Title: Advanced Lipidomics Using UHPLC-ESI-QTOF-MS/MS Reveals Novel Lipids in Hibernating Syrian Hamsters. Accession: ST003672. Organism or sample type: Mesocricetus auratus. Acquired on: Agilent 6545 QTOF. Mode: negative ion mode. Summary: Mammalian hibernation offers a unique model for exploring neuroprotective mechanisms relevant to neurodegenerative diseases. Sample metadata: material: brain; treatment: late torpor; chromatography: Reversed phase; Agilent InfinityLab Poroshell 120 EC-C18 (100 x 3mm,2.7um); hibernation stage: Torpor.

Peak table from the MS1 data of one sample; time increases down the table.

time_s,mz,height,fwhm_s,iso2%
980,567.004,6.5e2,4,-
981,173.081,8.9e2,10,-
981,255.195,7.2e2,7,-
982,364.976,7.6e2,44,-
983,608.992,2.0e3,323,-
984,663.002,7.1e2,22,-
984,648.994,6.8e2,12,-
985,417.209,7.5e2,197,-
985,383.351,6.9e2,16,-
985,298.155,1.2e3,301,-
985,416.988,9.2e2,113,-
986,695.545,7.6e2,202,-
986,554.004,6.6e2,26,-
987,771.016,2.1e3,310,-
987,858.948,7.4e2,40,-
987,1004.964,6.6e2,11,-
987,607.012,6.6e2,38,-
987,566.998,7.5e2,11,-
989,690.998,1.7e3,318,-
989,528.449,8.3e2,57,-
991,242.220,7.1e2,24,-
991,580.991,6.8e2,4,-
991,563.027,6.7e2,18,-
992,521.273,6.8e2,74,-
992,446.961,1.0e3,39,-
992,786.989,7.1e2,30,-
993,237.080,1.1e3,69,-
993,288.994,8.4e2,24,-
993,282.951,9.0e2,51,-
993,788.962,6.6e2,3,-
994,199.006,8.6e2,142,-
994,577.037,6.8e2,3,-
994,842.961,6.7e2,16,-
995,305.056,8.9e2,6,-
995,266.149,6.8e2,39,-
995,965.997,1.0e3,19,-
996,665.247,7.1e2,11,-
999,471.032,8.1e2,84,-
999,446.978,6.8e2,12,-
999,622.983,8.6e2,246,-
999,580.997,8.5e2,22,-
999,396.392,8.3e2,64,-
999,381.232,7.5e2,91,-
1000,701.033,8.9e2,128,-
1000,567.001,8.1e2,19,-
1000,772.019,6.6e2,15,-
1001,187.096,1.6e3,136,-
1001,180.015,8.3e2,176,-
1002,127.053,7.2e2,11,-
1002,213.037,7.8e2,6,-
1002,169.086,7.7e2,117,-
1002,495.440,7.6e2,23,-
1003,410.160,7.3e2,17,-
1003,745.008,6.8e2,52,-
1003,241.179,7.2e2,35,-
1004,319.015,1.2e3,138,-
1005,446.964,7.8e2,4,-
1005,801.000,7.0e2,15,-
1006,143.021,1.4e3,46,-
1006,912.966,6.6e2,56,-
1007,818.950,9.4e2,134,-
1007,373.201,8.7e2,24,-
1007,910.992,7.1e2,98,-
1007,842.965,7.8e2,47,-
1008,263.011,1.2e3,22,-
1008,582.369,7.1e2,89,-
1008,137.024,6.9e2,18,-
1009,552.030,8.1e2,48,-
1010,348.013,1.1e3,120,-
1010,785.011,6.7e2,91,-
1011,298.246,7.7e2,39,-
1011,1079.977,1.0e3,343,-
1012,743.021,6.5e2,20,-
1012,101.001,1.1e3,3,-
1013,816.960,1.7e3,317,-
1013,790.948,7.2e2,9,-
1013,509.020,1.3e3,325,-
1013,898.963,1.2e3,278,-
1014,806.987,1.1e3,350,-
1016,731.003,6.8e2,18,-
1016,567.000,8.2e2,21,-
1016,157.086,7.0e2,64,-
1016,430.986,6.8e2,60,-
1017,790.946,7.2e2,18,-
1018,729.026,1.9e3,325,-
1018,694.963,6.9e2,24,-
1019,418.326,7.6e2,9,-
1020,860.930,7.6e2,5,-
1020,719.985,7.5e2,9,-
1020,242.220,6.6e2,23,-
1021,486.972,2.1e3,329,-
1021,479.482,6.8e2,13,-
1021,482.320,9.6e2,38,-
1022,239.127,6.5e2,24,-
1022,843.005,7.1e2,20,-
1023,253.081,1.2e3,112,-
1023,554.002,6.5e2,16,-
1024,868.993,7.6e2,119,-
1024,183.004,2.9e3,298,-
1025,173.081,6.5e2,31,-
1025,110.974,6.6e2,28,-
1025,198.974,6.6e2,11,-
1026,513.990,1.2e3,222,-
1026,854.996,7.4e2,25,-
1026,731.003,6.8e2,10,-
1027,225.993,7.8e2,74,-
1027,185.117,7.2e2,102,-
1027,580.994,7.0e2,17,-
1027,858.950,6.8e2,24,-
1028,818.941,6.6e2,6,-
1029,181.991,6.8e2,8,-
1030,305.055,9.1e2,3,-
1030,388.028,2.2e3,338,-
1031,786.991,7.3e2,26,-
1032,591.023,7.5e2,50,-
1032,207.011,6.6e2,29,-
1033,788.966,8.0e2,58,-
1033,200.946,6.5e2,8,-
1034,119.946,1.1e3,18,-
1034,138.019,7.3e2,16,-
1034,145.049,6.9e2,29,-
1035,568.975,2.1e3,327,-
1035,118.040,7.7e2,33,-
1037,101.001,1.3e3,4,-
1037,868.002,1.2e3,232,-
1038,364.955,7.3e2,109,-
1039,341.198,1.4e3,183,-
1039,734.963,8.7e2,59,-
1039,446.962,8.4e2,23,-
1039,137.024,6.9e2,16,-
1039,241.179,6.9e2,47,-
1040,571.192,6.9e2,180,-
1041,704.986,8.9e2,120,-
1041,801.010,7.3e2,9,-
1041,577.023,7.0e2,14,-
1041,213.149,6.9e2,45,-
1042,832.931,8.5e2,105,-
1043,482.312,7.3e2,3,-
1044,828.979,8.2e2,60,-
1044,665.247,6.7e2,71,-
1045,870.966,6.6e2,55,-
1045,482.297,8.4e2,10,-
1045,458.976,8.1e2,137,-
1045,127.075,8.1e2,54,-
1045,760.000,7.0e2,152,-
1046,288.994,6.6e2,53,-
1046,566.027,7.2e2,76,-
1047,582.369,7.4e2,40,-
1048,242.175,1.2e3,61,-
1049,818.949,8.1e2,35,-
1049,139.005,7.7e2,104,-
1049,591.021,6.7e2,8,-
1050,775.971,7.6e2,130,-
1050,1004.025,1.0e3,341,-
1050,446.963,9.4e2,18,-
1050,842.964,8.4e2,22,-
1050,482.320,8.2e2,10,-
1050,242.965,8.1e2,162,-
1050,157.086,7.3e2,35,-
1050,567.003,6.6e2,10,-
1051,101.001,1.2e3,8,-
1051,926.981,6.6e2,10,-
1051,455.026,8.3e2,46,-
1051,313.237,6.9e2,52,-
1052,322.966,1.6e3,265,-
1052,313.167,1.2e3,36,-
1053,213.185,1.3e3,44,-
1053,790.946,8.9e2,48,-
1053,186.113,7.8e2,24,-
1053,700.480,7.4e2,56,-
1053,563.027,7.4e2,37,-
1054,610.967,1.2e3,168,-
1054,199.097,7.6e2,32,-
1054,858.948,7.3e2,24,-
1055,830.960,7.2e2,36,-
1055,299.150,7.1e2,4,-
1056,693.278,7.4e2,35,-
1056,116.972,4.3e3,343,-
1056,146.965,2.6e3,202,-
1056,185.080,1.3e3,21,-
1056,984.991,6.6e2,8,-
1057,677.025,7.1e2,57,-
1057,776.962,1.0e3,311,-
1057,591.020,7.6e2,23,-
1058,446.977,7.5e2,6,-
1058,482.313,8.8e2,7,-
1059,732.982,1.8e3,307,-
1059,101.001,1.2e3,4,-
1059,430.985,6.7e2,30,-
1060,731.005,8.2e2,41,-
1060,580.996,7.7e2,41,-
1060,800.981,7.4e2,3,-
1061,498.992,7.6e2,51,-
1061,567.007,6.9e2,5,-
1061,512.988,6.8e2,73,-
1062,804.935,9.5e2,104,-
1063,676.995,8.4e2,102,-
1063,221.153,8.2e2,65,-
1063,381.231,8.2e2,21,-
1064,305.055,9.1e2,4,-
